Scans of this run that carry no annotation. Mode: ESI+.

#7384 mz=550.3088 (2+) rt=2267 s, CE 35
#m/z (Th)	Int.
288.2369	31.2
401.3647	17.5
427.7824	28.6
436.3065	52.6
438.2234	15.0
515.4267	48.7
524.1763	17.5
532.7469	100.0
533.4565	15.1
567.3486	30.0
644.4459	43.5
741.4904	13.1
758.5153	72.4
794.4433	58.8
795.5073	13.5
871.6245	39.0
907.3103	55.8
908.3597	15.6

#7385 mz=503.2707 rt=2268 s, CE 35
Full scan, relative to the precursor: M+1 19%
#m/z (Th)	Int.
197.0963	9.0
198.2133	2.0
215.1550	3.7
224.9807	4.8
226.0401	1.5
243.1023	100.0
244.2177	22.2
261.1189	83.2
262.1479	16.4
344.1527	1.4
372.2056	74.4
373.1920	30.5
390.1597	4.5
391.0904	1.3
457.2379	3.7
458.3419	2.2
485.2805	46.8
486.2718	24.4

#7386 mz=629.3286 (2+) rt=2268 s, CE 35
#m/z (Th)	Int.
486.4562	23.0
503.2759	59.1
528.2880	24.8
555.1369	17.7
563.9106	92.9
587.4504	37.6
599.3966	83.2
611.9828	12.9
620.5877	15.6
659.3227	55.6
730.9178	21.9
755.4565	96.1
756.5433	15.0
772.4749	33.1
783.0169	100.0
869.5339	14.1
997.5196	19.4
1000.5014	47.8

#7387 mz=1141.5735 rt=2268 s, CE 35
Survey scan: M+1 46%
#m/z (Th)	Int.
438.3254	4.6
444.3184	12.1
662.4387	6.5
670.3906	13.4
680.4763	23.8
698.3715	81.1
749.4423	4.5
783.4619	5.0
811.3584	4.4
878.5660	7.9
896.5535	10.1
973.5724	8.1
981.6208	12.2
991.5210	60.7
1009.6194	83.0
1106.6648	10.6
1123.7688	24.0
1124.5762	100.0

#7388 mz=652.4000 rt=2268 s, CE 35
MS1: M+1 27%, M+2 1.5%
#m/z (Th)	Int.
227.1703	2.0
244.1584	56.9
296.1207	1.1
310.0112	2.4
381.2769	3.6
409.1967	18.8
440.3149	100.0
506.4119	4.1
634.2595	1.4

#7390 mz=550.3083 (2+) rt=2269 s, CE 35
#m/z (Th)	Int.
175.1357	9.2
288.2473	27.5
401.3615	12.6
427.7768	24.7
436.3584	51.1
438.2219	10.3
515.5226	35.5
524.1877	15.8
532.8652	100.0
567.3419	19.3
644.4697	37.5
741.6188	9.1
758.5200	55.0
794.4680	37.5
795.4661	12.6
871.6296	37.1
907.3697	50.0
908.4773	12.2

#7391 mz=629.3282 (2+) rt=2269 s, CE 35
#m/z (Th)	Int.
486.4325	34.7
503.3453	49.0
528.2704	24.2
555.2119	25.1
563.8620	65.5
564.5309	15.9
587.2690	36.7
599.3584	91.7
600.3552	13.7
620.6672	14.2
659.3198	64.6
755.4529	100.0
756.3969	14.7
772.5051	43.8
782.8785	49.2
869.5681	17.5
997.4575	20.2
1000.5308	55.7

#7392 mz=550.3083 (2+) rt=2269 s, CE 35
#m/z (Th)	Int.
288.3177	39.3
427.9636	26.9
436.4531	72.4
515.4622	47.0
524.4377	21.1
532.7960	100.0
533.5034	44.8
541.4162	39.3
567.3381	32.3
644.4991	45.7
758.5490	71.0
759.5231	21.6
794.5015	51.5
795.4380	31.2
871.6260	45.1
872.5786	18.6
907.4472	51.8
908.4542	27.3

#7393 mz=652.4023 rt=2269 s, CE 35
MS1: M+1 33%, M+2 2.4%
#m/z (Th)	Int.
227.2068	1.5
244.1856	54.2
310.2134	1.3
381.1628	2.2
409.1761	15.8
440.2678	100.0
506.4007	1.7
634.2241	1.6

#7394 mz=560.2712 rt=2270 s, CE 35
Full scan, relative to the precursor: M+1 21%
#m/z (Th)	Int.
217.0331	1.0
227.1675	1.2
245.0899	67.8
316.1595	26.8
374.1494	3.4
392.2882	100.0
413.2804	4.5
429.2750	1.0
473.4727	1.3
489.4476	4.7
530.6586	1.1
542.3937	12.1

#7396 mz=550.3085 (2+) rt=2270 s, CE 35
#m/z (Th)	Int.
175.1945	11.1
288.2979	23.4
401.4202	11.7
427.7433	25.8
436.3152	45.1
515.4108	43.6
524.1303	13.6
532.8087	100.0
541.2105	12.1
567.4018	24.8
644.4592	33.0
741.5555	12.9
758.5129	63.4
794.4939	39.0
795.5045	11.6
871.5870	47.8
907.3599	46.7
908.4531	13.9

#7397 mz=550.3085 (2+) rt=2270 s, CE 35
#m/z (Th)	Int.
288.2348	32.0
401.3167	19.4
427.7206	23.5
436.4913	69.0
515.4578	52.7
524.1476	23.1
532.7160	100.0
533.3716	54.9
541.4212	47.6
567.3182	36.7
644.5800	43.8
758.4905	76.2
759.5905	27.0
794.4328	66.1
795.5765	33.8
871.5897	52.0
907.3156	66.3
908.3699	35.8

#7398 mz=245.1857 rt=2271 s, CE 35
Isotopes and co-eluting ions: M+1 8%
#m/z (Th)	Int.
85.9446	100.0
132.0807	23.4
199.1111	54.0
216.8481	4.8
227.0146	51.7

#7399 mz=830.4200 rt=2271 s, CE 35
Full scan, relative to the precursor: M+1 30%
#m/z (Th)	Int.
471.3694	13.5
472.2750	16.7
489.3331	16.5
567.3172	67.5
568.2380	22.7
585.3876	74.8
602.3214	46.7
664.1689	14.7
665.2122	19.1
681.4074	27.7
682.2722	72.6
699.3132	52.3
778.4083	14.5
794.5106	38.4
795.3426	68.4
796.4493	78.1
812.3707	63.5
813.3978	100.0

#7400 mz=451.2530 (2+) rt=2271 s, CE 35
#m/z (Th)	Int.
243.1263	13.9
261.0638	7.5
270.1243	4.5
372.0210	5.5
376.7878	3.5
385.7224	20.8
390.1642	3.8
428.4229	15.2
433.4874	13.4
442.3054	43.5
512.3915	15.7
632.3735	6.4
641.4718	50.9
642.5674	5.7
659.5217	5.4
752.5439	3.2
770.5276	100.0
771.5635	15.3

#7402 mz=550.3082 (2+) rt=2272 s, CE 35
#m/z (Th)	Int.
175.1433	14.0
288.2522	29.2
427.8088	18.6
436.4499	52.0
515.4442	41.6
532.7564	100.0
533.4717	40.9
541.4891	30.9
567.3355	22.6
644.4833	36.9
758.5297	49.3
759.4692	22.6
794.4664	50.1
795.4161	24.8
871.6453	31.4
872.6389	14.7
907.3548	42.5
908.4187	28.0

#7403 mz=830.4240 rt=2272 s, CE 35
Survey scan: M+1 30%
#m/z (Th)	Int.
471.2751	13.6
472.2139	14.1
489.2795	18.7
567.3261	70.0
568.3242	18.8
585.3282	62.4
602.3328	52.7
665.3690	23.3
681.2745	26.1
682.3436	73.2
699.3788	43.1
777.8630	11.3
778.4770	12.2
794.4471	41.1
795.3759	63.6
796.4277	78.4
812.4233	52.9
813.4693	100.0

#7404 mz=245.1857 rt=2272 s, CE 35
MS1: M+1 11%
#m/z (Th)	Int.
85.9081	100.0
131.9498	19.8
199.1207	50.0
227.0946	42.7

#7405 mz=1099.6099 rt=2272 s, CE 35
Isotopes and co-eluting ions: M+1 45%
#m/z (Th)	Int.
498.4230	2.7
515.3994	8.2
566.9122	1.3
567.6693	1.7
644.6033	1.5
665.3469	1.2
741.5405	1.7
758.5314	1.3
778.5657	2.0
794.4213	6.6
795.4072	3.9
871.6464	2.2
891.5330	1.4
970.6589	15.5
1063.7170	2.2
1064.6487	3.9
1081.6577	100.0
1082.7014	19.1

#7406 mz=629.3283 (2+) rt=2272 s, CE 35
#m/z (Th)	Int.
486.3438	26.9
503.2906	48.0
528.3041	16.2
550.0646	14.5
555.5052	15.7
564.0392	100.0
599.3654	81.4
600.4786	23.1
620.7569	18.8
659.3535	63.1
660.4661	14.2
755.4496	81.0
756.5692	30.8
772.4254	22.0
997.5708	14.2
1000.0342	14.6
1000.6433	36.5
1001.5317	15.9

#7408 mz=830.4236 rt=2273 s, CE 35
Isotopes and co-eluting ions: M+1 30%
#m/z (Th)	Int.
472.2306	15.1
489.2933	18.8
567.3868	62.1
568.2276	16.5
585.2339	57.7
602.3043	56.2
664.2556	12.1
665.2749	20.8
681.3860	20.1
682.3391	70.7
683.3199	9.6
699.3717	43.0
778.4341	19.1
794.6072	38.0
795.4223	52.1
796.3450	64.6
812.3311	51.3
813.3686	100.0

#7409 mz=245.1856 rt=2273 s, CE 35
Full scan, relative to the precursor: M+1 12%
#m/z (Th)	Int.
85.9878	100.0
131.9757	23.2
199.0220	53.6
216.7554	1.9
227.0475	44.1

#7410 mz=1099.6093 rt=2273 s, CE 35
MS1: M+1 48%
#m/z (Th)	Int.
471.3357	1.5
498.3876	2.3
515.4517	9.8
567.4390	2.1
644.5105	1.6
741.5204	3.0
758.5732	1.3
777.4135	1.3
778.3303	1.5
794.4323	5.9
795.5652	3.6
871.6188	1.6
970.7170	16.1
1063.8781	2.8
1064.6455	4.9
1065.6146	1.3
1081.6710	100.0
1082.7858	18.8

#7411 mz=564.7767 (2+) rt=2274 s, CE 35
#m/z (Th)	Int.
261.1654	12.8
408.2083	24.9
426.0999	18.1
434.9527	71.9
455.2728	9.4
483.4686	14.6
512.5237	50.4
521.4069	12.7
547.4210	9.6
555.8447	39.4
556.5584	57.4
624.4167	10.9
721.4276	100.0
722.4263	22.4
772.4450	15.5
868.5613	24.7
909.5389	21.1
910.5652	10.8

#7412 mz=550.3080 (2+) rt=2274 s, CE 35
#m/z (Th)	Int.
288.2433	36.3
427.9135	31.4
436.5530	65.5
515.4684	49.6
532.7964	100.0
533.4058	40.8
541.2953	63.3
541.9180	21.4
567.3391	28.2
644.4434	46.3
758.4716	54.1
759.5607	31.4
794.4717	52.5
795.4705	30.6
871.5874	37.5
872.6064	20.0
907.4009	62.4
908.3813	35.1

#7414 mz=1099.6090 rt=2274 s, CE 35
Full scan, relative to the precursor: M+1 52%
#m/z (Th)	Int.
471.3997	1.5
498.4803	2.0
515.4943	8.3
567.3810	2.0
644.6152	1.6
664.3712	1.5
681.8857	1.8
741.5120	2.4
794.5003	7.2
795.4685	2.2
812.4412	1.6
854.5671	1.3
871.6312	1.7
970.7216	13.9
1057.6147	1.5
1064.6215	4.7
1081.7202	100.0
1082.7325	21.0

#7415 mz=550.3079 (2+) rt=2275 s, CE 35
#m/z (Th)	Int.
288.2454	39.3
436.3658	52.6
437.0114	35.2
515.4677	50.5
532.7303	100.0
533.4999	85.5
541.3229	78.4
542.0593	32.4
567.3707	32.6
644.4933	46.5
758.5045	66.5
759.5504	28.5
794.4849	58.9
795.4875	31.6
871.6270	54.2
872.6669	26.2
907.3968	47.6
908.3975	34.9

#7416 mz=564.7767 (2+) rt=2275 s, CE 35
#m/z (Th)	Int.
261.0385	10.9
408.2318	30.3
426.1589	18.0
434.9386	71.7
455.4531	11.0
483.3638	14.8
512.4885	62.5
521.3095	12.6
547.3537	8.2
556.0975	92.7
556.9769	13.0
624.4570	8.5
721.4438	100.0
722.4046	29.5
772.4856	12.0
868.5071	26.1
909.4985	29.0
910.5248	12.4

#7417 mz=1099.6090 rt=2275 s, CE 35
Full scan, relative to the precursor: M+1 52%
#m/z (Th)	Int.
515.4446	15.3
516.4198	2.5
567.4469	3.2
647.1611	2.4
682.2481	3.5
741.4861	2.4
777.7264	2.5
794.4775	7.4
795.4176	6.3
908.6166	2.3
925.7603	2.5
970.6729	15.3
971.6340	10.5
1064.6790	7.1
1065.6654	5.8
1081.6855	100.0
1082.6542	94.5
1083.6893	14.9

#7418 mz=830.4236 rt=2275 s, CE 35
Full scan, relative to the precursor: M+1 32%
#m/z (Th)	Int.
472.2387	16.8
489.2301	17.5
567.3152	52.0
568.2789	32.0
585.3786	65.3
586.4134	15.2
602.2793	44.4
681.3058	20.9
682.3088	72.0
683.3571	28.4
699.3632	37.3
794.5752	33.1
795.3952	68.6
796.3513	71.2
797.3724	16.4
812.4730	51.2
813.4382	100.0
814.4813	28.5

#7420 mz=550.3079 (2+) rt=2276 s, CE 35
#m/z (Th)	Int.
288.2280	36.3
427.9234	32.7
436.5318	62.5
438.0966	20.1
515.4670	41.1
532.7285	62.7
533.4471	100.0
541.5688	77.9
567.3802	26.2
644.4588	37.0
645.5098	19.3
758.5626	53.9
759.6138	27.1
794.4531	40.2
795.4669	34.4
871.6091	36.8
907.3286	42.7
908.3854	43.4

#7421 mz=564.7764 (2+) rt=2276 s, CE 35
#m/z (Th)	Int.
261.0806	11.5
361.5028	12.7
408.2069	27.2
426.1302	17.7
434.9387	62.6
455.3160	8.3
483.4951	11.1
512.4591	49.4
555.8134	38.9
556.4852	48.3
624.4119	9.6
721.4582	100.0
722.4497	26.7
772.4051	11.2
868.4912	20.9
869.4766	7.9
909.5293	25.0
910.6036	9.8

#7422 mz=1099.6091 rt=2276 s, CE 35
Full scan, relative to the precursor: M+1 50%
#m/z (Th)	Int.
498.4695	2.0
515.4176	10.1
516.3747	2.1
567.4933	2.7
664.3751	1.8
741.5181	2.3
778.4575	2.5
794.4437	7.0
795.5413	5.1
871.7542	1.7
908.5243	1.7
970.6858	14.0
971.7836	7.1
1064.6384	6.6
1065.7036	3.4
1081.6802	100.0
1082.6869	70.9
1083.6776	9.0

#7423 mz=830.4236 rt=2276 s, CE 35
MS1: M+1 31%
#m/z (Th)	Int.
489.2466	16.3
567.3564	53.3
568.3128	23.5
585.3506	53.8
602.3509	45.0
665.2531	13.7
681.2770	19.6
682.2963	57.0
683.3002	18.4
699.3173	38.9
778.4861	15.4
794.6700	36.7
795.4885	51.6
796.4361	67.3
797.5152	15.6
812.3806	44.2
813.3815	100.0
814.4387	25.5

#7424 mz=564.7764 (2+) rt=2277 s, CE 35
#m/z (Th)	Int.
261.1171	10.9
408.2499	26.8
426.0888	14.0
434.9606	62.9
455.3231	8.5
483.2825	8.3
512.5207	64.8
521.6122	12.3
556.1995	90.2
557.0693	24.0
624.4594	8.1
721.4606	100.0
722.5157	35.6
772.4229	10.7
868.5032	20.2
869.5347	9.7
909.5086	20.0
910.5272	12.4

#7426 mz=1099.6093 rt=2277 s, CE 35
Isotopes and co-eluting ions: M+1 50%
#m/z (Th)	Int.
498.4147	3.9
515.4325	13.4
567.4767	2.6
664.2567	2.7
665.2165	2.4
682.4279	2.2
741.5315	3.2
794.5067	7.8
795.5317	7.0
796.5087	3.2
871.5841	3.3
970.6492	16.9
971.7288	10.9
1064.6562	6.4
1065.6816	4.8
1081.6627	100.0
1082.6686	93.5
1083.6963	16.4

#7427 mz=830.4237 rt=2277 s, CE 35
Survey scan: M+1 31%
#m/z (Th)	Int.
489.2670	19.0
567.3883	57.4
568.2975	32.5
585.2860	62.8
602.2922	49.9
665.2547	17.3
681.4055	24.6
682.3148	67.0
683.2454	25.2
699.2993	48.3
700.3310	14.3
794.6048	42.4
795.4208	60.8
796.3439	79.9
797.3244	16.2
812.4102	50.4
813.3710	100.0
814.4392	26.9

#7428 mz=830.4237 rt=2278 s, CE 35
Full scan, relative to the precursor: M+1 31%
#m/z (Th)	Int.
567.3467	15.6
568.3156	33.6
569.2798	19.2
585.3394	14.8
586.3010	39.1
603.3236	27.6
682.3559	22.4
683.2977	50.2
684.3197	19.9
699.7596	12.7
700.4092	24.7
795.4474	20.3
796.3413	58.9
797.3442	58.9
798.4226	16.1
813.4144	35.4
814.3921	100.0
815.4918	23.2

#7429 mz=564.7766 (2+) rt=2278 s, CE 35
#m/z (Th)	Int.
261.1094	9.6
408.2468	24.0
409.1336	7.5
426.5686	9.5
434.9432	73.1
455.6128	9.8
483.4617	15.4
512.5601	58.1
521.5782	11.6
556.1865	98.3
557.0396	19.8
721.4130	100.0
722.4647	37.4
772.4161	9.9
868.4775	29.8
869.5467	11.9
909.5638	21.1
910.5667	10.3

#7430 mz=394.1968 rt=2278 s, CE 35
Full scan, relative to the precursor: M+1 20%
#m/z (Th)	Int.
119.9489	2.4
166.0871	40.0
183.0005	3.2
201.1465	7.0
211.0065	7.7
229.0197	37.5
358.0181	2.7
376.1152	100.0

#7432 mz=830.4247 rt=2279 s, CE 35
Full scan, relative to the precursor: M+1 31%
#m/z (Th)	Int.
567.4849	18.8
568.3802	40.5
569.2708	16.6
585.3491	20.3
586.3204	40.5
602.3189	14.6
603.3545	32.6
682.3374	27.8
683.2811	55.9
700.4149	33.4
779.3919	15.0
795.4114	26.0
796.3903	64.3
797.3826	79.5
798.5128	15.6
813.3950	54.2
814.4343	100.0
815.4821	23.1

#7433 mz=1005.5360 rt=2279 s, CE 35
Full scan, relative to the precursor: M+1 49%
#m/z (Th)	Int.
503.2399	49.0
516.3318	50.1
587.2661	60.4
742.7209	64.7
783.9460	82.2
800.5348	65.5
807.8157	65.9
857.7247	13.2
858.5763	32.8
907.9729	65.6
933.9158	100.0
954.6743	70.2
970.7914	20.6

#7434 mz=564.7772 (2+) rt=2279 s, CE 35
#m/z (Th)	Int.
261.1773	10.3
361.4387	12.6
408.2509	29.8
425.9770	14.0
434.9683	83.6
483.5167	14.0
512.5423	65.5
521.5858	10.3
556.1583	94.3
557.0181	22.2
721.4402	100.0
722.4499	36.4
723.5425	7.8
772.4153	10.6
868.5377	26.8
869.5245	13.2
909.5505	27.2
910.5524	13.8

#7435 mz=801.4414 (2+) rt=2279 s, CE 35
#m/z (Th)	Int.
540.1778	41.6
556.6628	40.6
557.3569	69.8
636.1422	34.7
653.2980	100.0
669.1155	38.5
669.7219	32.2
670.4014	46.4
688.4249	42.3
766.8023	36.2
768.6570	31.1
774.4368	65.4
777.6137	42.0
783.5162	48.0
784.5369	94.2
902.6643	76.8
981.1266	43.9
1007.7834	30.5

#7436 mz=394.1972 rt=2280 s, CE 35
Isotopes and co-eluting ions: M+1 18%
#m/z (Th)	Int.
120.0395	2.5
166.0561	37.5
183.0684	2.7
201.1709	7.1
211.0528	7.6
229.0463	37.1
358.0990	3.5
376.1086	100.0

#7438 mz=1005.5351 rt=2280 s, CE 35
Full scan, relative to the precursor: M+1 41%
#m/z (Th)	Int.
503.1964	38.8
516.3579	15.5
589.7680	22.0
828.7812	13.9
830.5917	7.6
842.7290	10.9
897.4336	27.3
909.3075	42.6
956.6326	25.2
973.1842	100.0
986.4995	34.0

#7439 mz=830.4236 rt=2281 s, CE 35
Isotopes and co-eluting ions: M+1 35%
#m/z (Th)	Int.
567.3825	16.7
568.3824	46.2
569.3431	16.2
585.4662	19.3
586.3651	37.2
602.2947	13.9
603.3406	34.7
682.4981	31.0
683.3563	45.0
684.2510	14.4
700.3084	34.8
795.5471	34.0
796.5059	62.2
797.4069	56.3
798.4230	14.9
813.3969	49.1
814.4069	100.0
815.3949	22.3

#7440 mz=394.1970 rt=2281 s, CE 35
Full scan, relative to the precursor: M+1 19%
#m/z (Th)	Int.
119.9339	2.9
166.0160	39.0
183.1152	3.0
201.1218	4.4
211.0526	9.4
229.0520	37.1
357.9504	3.3
376.1467	100.0

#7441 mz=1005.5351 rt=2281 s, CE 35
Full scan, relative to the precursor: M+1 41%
#m/z (Th)	Int.
354.2398	3.9
372.2111	3.6
444.1492	4.3
485.3590	5.3
503.2397	100.0
504.3484	26.2
666.4226	3.0
701.4976	2.5
811.6505	4.5
813.1721	3.8
824.8483	5.6
864.2517	2.8
866.6926	3.3
908.5988	5.8
933.6213	6.5
946.4816	14.6
988.6295	8.1
994.2871	8.1

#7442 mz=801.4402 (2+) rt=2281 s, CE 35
#m/z (Th)	Int.
411.2628	35.3
455.4671	26.8
521.1649	36.0
560.3806	35.4
625.5123	36.7
669.5574	37.7
681.7342	25.4
688.6377	58.7
751.4251	31.4
770.6188	98.6
772.6605	33.2
784.6245	55.2
786.2438	100.0
846.4589	81.3
908.4692	32.0
942.4961	67.1
1079.9705	29.4
1265.2538	51.3

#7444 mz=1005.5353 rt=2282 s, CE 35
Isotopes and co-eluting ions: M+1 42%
#m/z (Th)	Int.
340.9868	32.2
372.2727	33.3
428.4222	52.7
503.3358	70.8
542.2178	20.9
570.7018	41.8
588.4649	32.8
589.4553	32.8
594.6046	100.0
763.5661	29.1
764.5743	10.9
789.3400	19.7
820.6960	26.0
858.9330	48.6
926.0776	16.4
960.5869	24.5
965.7876	21.8
988.5985	20.3

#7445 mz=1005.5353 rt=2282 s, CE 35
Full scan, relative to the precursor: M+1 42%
#m/z (Th)	Int.
503.2074	100.0
504.3733	13.7
511.0268	8.0
527.5255	6.2
533.9744	8.2
566.2023	6.5
612.7049	18.7
631.5847	6.3
728.1873	7.2
741.1271	7.8
768.7476	9.8
817.3353	7.7
869.0555	18.8
910.1482	17.5
947.7883	11.5
962.6365	12.1
989.0172	11.4
989.8171	14.6

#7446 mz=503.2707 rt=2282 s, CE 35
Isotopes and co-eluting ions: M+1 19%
#m/z (Th)	Int.
197.0913	13.6
198.1129	9.7
215.0926	5.2
224.9708	5.3
227.0548	5.2
243.0584	100.0
244.0906	92.3
245.1239	57.6
261.0538	70.5
262.0674	75.1
263.0747	41.9
372.1506	26.6
373.1635	83.5
374.1647	88.8
392.1504	6.3
485.5532	9.0
486.2635	34.9
487.2491	91.5

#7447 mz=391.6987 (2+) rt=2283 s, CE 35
#m/z (Th)	Int.
181.1341	3.9
182.0833	4.2
200.9236	1.9
229.0472	5.7
277.6838	13.2
310.2424	2.8
326.1926	52.4
326.8647	9.9
367.9111	6.2
376.3176	7.4
383.3246	15.1
407.3429	12.2
554.3703	35.4
555.5498	4.7
601.4444	7.5
619.5262	5.8
651.4196	100.0
652.4846	18.4

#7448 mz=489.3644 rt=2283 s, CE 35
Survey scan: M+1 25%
#m/z (Th)	Int.
209.2594	13.0
245.1536	45.5
246.2903	64.9
260.9625	15.5
278.2686	24.1
292.3545	14.0
316.2968	11.6
320.0655	21.7
360.3528	20.8
417.2982	25.6
423.7154	25.0
443.2885	11.9
444.5282	16.7
455.2817	24.6
462.2892	22.9
465.1262	42.1
471.5161	55.0
472.1926	100.0

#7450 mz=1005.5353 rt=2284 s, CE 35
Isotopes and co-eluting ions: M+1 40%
#m/z (Th)	Int.
290.1359	4.5
357.3127	6.3
372.1304	2.5
471.2867	3.1
503.3102	100.0
504.2288	33.7
678.8427	2.4
687.2194	18.1
691.7413	2.5
699.3580	6.4
701.7196	2.3
777.9061	3.8
810.5673	4.0
818.2351	6.3
901.3657	7.3
967.5448	2.2
984.0409	3.1
989.0189	2.4

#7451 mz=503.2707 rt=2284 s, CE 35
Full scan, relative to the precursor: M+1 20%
#m/z (Th)	Int.
197.0844	14.5
198.1569	9.3
199.1398	7.6
215.0976	6.4
225.0242	6.8
243.0900	100.0
244.0649	88.3
245.1710	72.4
261.0899	68.4
262.0743	75.3
263.0908	51.3
372.1528	34.8
373.1749	69.6
374.1782	100.0
459.2365	7.3
485.7829	16.1
486.5600	22.2
487.3084	95.1

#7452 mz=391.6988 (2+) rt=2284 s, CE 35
#m/z (Th)	Int.
181.0175	2.8
182.0721	3.2
201.0861	1.7
229.0610	5.9
277.6987	13.0
310.2441	2.4
326.3005	49.0
367.8037	6.9
373.3592	2.2
376.3658	7.9
383.2747	12.2
407.2879	12.1
554.4200	32.9
555.4839	3.2
601.3977	8.4
619.4247	2.5
651.3929	100.0
652.4075	20.5

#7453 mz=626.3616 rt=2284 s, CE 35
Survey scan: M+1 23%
#m/z (Th)	Int.
271.2438	23.8
294.2300	8.1
311.0037	36.6
339.0350	100.0
384.3321	10.5
401.4227	21.4
407.1553	20.5
424.2708	17.4
451.4532	11.9
452.1880	26.4
498.5449	24.3
549.6161	8.2
566.5609	10.6
582.9964	19.4
584.4891	6.9
591.5671	9.5
608.4313	69.4
609.5002	49.1

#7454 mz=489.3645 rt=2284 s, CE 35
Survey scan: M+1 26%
#m/z (Th)	Int.
169.1741	2.7
245.0909	1.4
245.9516	3.6
298.2246	1.6
345.6933	2.8
354.3242	1.2
420.7490	3.6
427.0408	3.0
429.9324	2.4
431.3633	1.9
432.7769	21.0
433.4756	5.3
444.3275	1.9
459.5213	6.8
465.2189	100.0
471.2989	2.4
476.1894	1.5
479.8893	11.3

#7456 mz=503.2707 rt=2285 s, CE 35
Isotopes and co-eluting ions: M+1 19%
#m/z (Th)	Int.
197.0364	10.9
215.1662	3.6
225.0415	6.3
243.1335	100.0
261.0900	78.0
344.2277	1.7
354.1548	1.6
372.1605	82.1
372.7797	1.1
390.1837	4.3
457.2172	5.2
467.3460	2.0
485.2474	50.9

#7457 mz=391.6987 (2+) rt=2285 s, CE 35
#m/z (Th)	Int.
181.1200	2.8
182.0194	3.5
201.1987	1.8
229.1440	5.8
277.8408	15.6
310.2198	1.8
326.2830	47.4
367.9859	8.2
374.2878	1.7
376.2727	6.8
383.2059	15.2
407.2934	9.6
554.3398	37.4
555.5212	5.2
601.3170	6.2
602.2738	2.0
651.4035	100.0
652.5103	17.2

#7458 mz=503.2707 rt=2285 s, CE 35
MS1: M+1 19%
#m/z (Th)	Int.
197.0417	10.0
198.1950	5.9
225.9483	4.6
227.0998	4.0
243.0439	65.1
244.1560	72.2
245.1892	61.9
261.0826	53.4
262.0877	50.7
263.1455	47.8
372.1284	23.1
373.1890	61.3
374.2604	100.0
391.2467	4.3
392.2103	4.2
459.1845	5.3
486.2226	21.5
487.3458	70.6

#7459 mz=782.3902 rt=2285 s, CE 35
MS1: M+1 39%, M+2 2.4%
#m/z (Th)	Int.
226.1397	8.8
245.1146	4.2
310.2758	13.5
358.1435	3.8
373.3705	16.6
376.3582	10.7
407.2978	83.9
473.2193	2.2
536.5037	3.5
554.3492	57.4
555.4865	36.7
601.4564	35.9
619.5297	3.2
636.4374	5.6
651.5145	9.3
746.5336	6.5
764.4724	100.0
765.6115	3.8

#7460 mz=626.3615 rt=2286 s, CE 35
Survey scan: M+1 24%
#m/z (Th)	Int.
271.2761	27.8
288.2559	8.2
311.0997	42.4
339.2286	100.0
384.3821	13.5
401.3702	18.8
407.2442	26.1
424.0645	34.2
451.6783	12.8
452.3462	16.5
498.5527	29.4
549.6899	5.7
566.2811	30.1
582.6561	10.1
584.6479	8.7
592.2953	7.1
608.4663	66.8
609.5309	41.3

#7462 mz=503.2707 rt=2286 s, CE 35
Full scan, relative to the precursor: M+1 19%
#m/z (Th)	Int.
197.1263	11.1
215.2156	3.1
225.1206	4.6
243.0712	100.0
261.0643	66.3
354.2980	1.7
372.1630	74.2
390.2819	3.9
400.2108	1.9
457.2634	4.4
467.2653	1.3
485.3336	48.2

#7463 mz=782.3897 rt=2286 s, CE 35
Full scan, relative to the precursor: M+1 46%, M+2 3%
#m/z (Th)	Int.
226.1625	6.6
310.3235	12.1
358.2849	2.6
373.3470	13.3
376.3096	12.2
407.2724	85.1
473.3549	3.1
536.3939	2.5
554.3488	51.9
555.4609	27.0
601.3443	40.4
619.4822	3.3
636.4815	4.0
651.4941	6.7
746.4557	7.5
750.1484	2.1
764.4028	100.0
765.3599	2.9

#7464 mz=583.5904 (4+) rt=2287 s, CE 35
#m/z (Th)	Int.
405.7728	44.6
406.5306	24.5
499.0098	15.5
533.4362	29.1
550.5869	15.6
555.6629	9.8
596.7361	22.9
660.8698	19.1
667.6489	54.3
668.3558	100.0
710.7024	23.3
713.5348	17.1
739.0657	16.5
761.7044	54.3
762.6647	23.8
810.5090	59.0
811.5373	27.6
1936.5668	22.7

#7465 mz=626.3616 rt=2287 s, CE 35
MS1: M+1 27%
#m/z (Th)	Int.
271.1866	20.9
288.2933	6.3
294.0344	10.5
311.1031	24.8
339.1006	100.0
384.2576	11.0
401.4279	9.8
407.1873	17.2
423.9694	27.8
451.4075	9.4
452.1525	25.6
498.4486	21.8
549.6075	5.5
566.2816	14.0
582.7658	6.4
584.5912	8.3
608.3531	60.9
609.4985	28.0

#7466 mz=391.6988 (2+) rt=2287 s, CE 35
#m/z (Th)	Int.
181.0459	4.6
182.1232	2.8
201.0186	2.9
228.9577	6.2
277.8808	12.0
310.2688	3.0
326.3487	52.7
367.9606	7.9
376.2840	8.8
383.3392	19.1
407.2799	9.0
408.3149	3.2
554.3726	32.7
555.3894	9.8
601.3735	8.0
602.4178	3.0
651.4324	100.0
652.4189	33.6

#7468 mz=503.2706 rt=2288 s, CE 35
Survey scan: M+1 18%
#m/z (Th)	Int.
197.0334	12.0
215.0406	3.5
225.0648	4.4
243.0573	100.0
261.0738	66.4
344.2027	1.3
354.2704	2.2
372.2146	86.5
390.1015	5.2
400.3985	1.7
457.2433	6.5
467.3597	1.5
485.2508	50.1

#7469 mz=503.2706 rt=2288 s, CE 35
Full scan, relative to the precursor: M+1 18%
#m/z (Th)	Int.
197.0981	10.4
198.1541	2.5
215.1878	3.2
225.0493	4.3
226.1263	1.6
243.1257	100.0
244.2084	21.9
261.1229	77.4
262.2009	15.5
354.3206	1.5
372.1773	74.1
373.2434	30.2
390.2410	3.8
391.1701	1.5
457.2778	4.4
458.3413	2.7
485.2631	48.3
486.2697	24.1

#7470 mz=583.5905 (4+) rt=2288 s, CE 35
#m/z (Th)	Int.
405.9444	90.5
498.9987	28.1
533.3971	40.8
550.4841	20.5
596.7193	13.8
660.8770	31.4
667.7328	91.1
668.3878	100.0
704.9678	14.6
710.8850	45.2
713.5463	21.6
739.3635	27.9
761.9559	98.9
810.5391	85.1
811.6002	38.2
1807.8409	13.9
1917.3162	14.7
1998.4786	36.9

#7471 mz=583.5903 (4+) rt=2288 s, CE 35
#m/z (Th)	Int.
405.7675	32.7
406.4473	15.3
533.4227	12.1
550.5021	14.3
596.7205	16.2
660.7416	13.4
667.5557	28.1
668.2426	100.0
710.7159	29.4
739.8091	12.4
761.5109	37.6
762.2244	27.8
810.5769	57.1
811.6191	17.5
1902.5077	14.6
1924.5470	17.8
1954.5294	13.8
1980.6981	42.7

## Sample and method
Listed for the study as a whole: food metagenome, blank sample
Acquired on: LTQ-FT (Thermo Fisher Scientific)
Sample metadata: food: Cheeses (processed); organism: food metagenome
Dataset: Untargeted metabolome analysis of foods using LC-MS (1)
